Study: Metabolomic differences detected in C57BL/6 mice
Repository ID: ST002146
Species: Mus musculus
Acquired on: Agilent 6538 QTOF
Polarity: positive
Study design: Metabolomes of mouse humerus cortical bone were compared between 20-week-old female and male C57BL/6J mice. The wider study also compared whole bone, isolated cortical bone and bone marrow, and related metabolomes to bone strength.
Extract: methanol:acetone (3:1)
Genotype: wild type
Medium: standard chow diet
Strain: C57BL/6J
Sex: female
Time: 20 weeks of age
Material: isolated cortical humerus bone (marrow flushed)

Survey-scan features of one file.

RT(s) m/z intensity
288 790.527 4.1e4
288 814.527 3.8e4
288 836.509 1.5e4
288 830.495 9.0e3
289 124.086 1.8e6
289 138.101 1.3e5
289 768.544 1.1e5
289 764.510 5.6e4
289 750.535 3.1e4
289 766.531 2.7e4
289 152.115 1.7e4
289 786.494 1.6e4
289 796.572 1.5e4
289 166.128 1.1e4
291 740.517 3.0e4
291 754.561 2.1e4
291 728.547 1.8e4
291 812.513 1.7e4
291 788.505 1.2e4
291 762.492 1.1e4
291 696.420 1.0e4
291 414.202 8.5e3
292 406.214 4.8e4
292 702.536 4.0e4
292 789.433 3.5e4
292 726.530 2.5e4
292 805.411 1.8e4
292 700.519 1.5e4
292 414.195 1.2e4
292 784.476 1.0e4
293 744.545 5.8e4
293 227.084 2.0e4
295 746.558 3.4e4
295 139.104 1.3e4
295 730.566 1.3e4
296 718.528 3.2e4
296 716.515 2.1e4
297 704.547 1.8e4
299 460.262 1.3e4
306 150.012 8.7e3
307 428.227 4.7e4
307 833.464 2.5e4
307 436.209 1.3e4
307 849.434 1.1e4
310 160.031 1.2e4
310 116.069 1.2e4
312 194.112 9.6e3
314 299.115 9.3e3
315 836.530 1.2e4
321 158.114 1.1e4
322 450.237 4.6e4
322 877.485 1.5e4
322 458.228 1.3e4
325 144.099 1.7e4
332 118.082 1.9e5
333 140.066 1.7e4
333 466.326 1.1e4
333 156.039 1.0e4
336 472.247 4.6e4
337 526.282 3.7e4
337 438.289 1.9e4
337 469.772 9.8e3
337 921.509 9.3e3
338 502.284 3.0e4
341 480.300 1.7e4
344 482.314 5.8e4
344 504.297 1.5e4
345 299.115 1.6e4
346 454.283 1.9e4
348 909.534 2.5e4
348 627.526 2.3e4
349 491.786 1.0e4
349 502.253 1.0e4
351 494.264 4.6e4
352 449.146 1.2e4
352 471.122 1.1e4
353 878.557 8.9e3
355 553.079 1.1e4
355 395.097 9.6e3
356 473.140 1.0e5
356 495.123 3.1e4
356 854.557 9.5e3
357 451.160 1.2e5
357 452.158 2.3e4
357 790.566 1.3e4
359 834.589 2.0e5
359 856.574 3.3e4
359 766.560 1.1e4
360 810.591 2.5e5
360 828.542 7.5e4
360 832.571 6.5e4
360 830.555 5.8e4
360 838.623 1.5e4
360 818.591 1.1e4
360 886.502 1.0e4
360 820.602 9.1e3
361 806.556 4.5e5
361 794.591 3.0e4
361 796.611 2.4e4
361 792.582 2.2e4
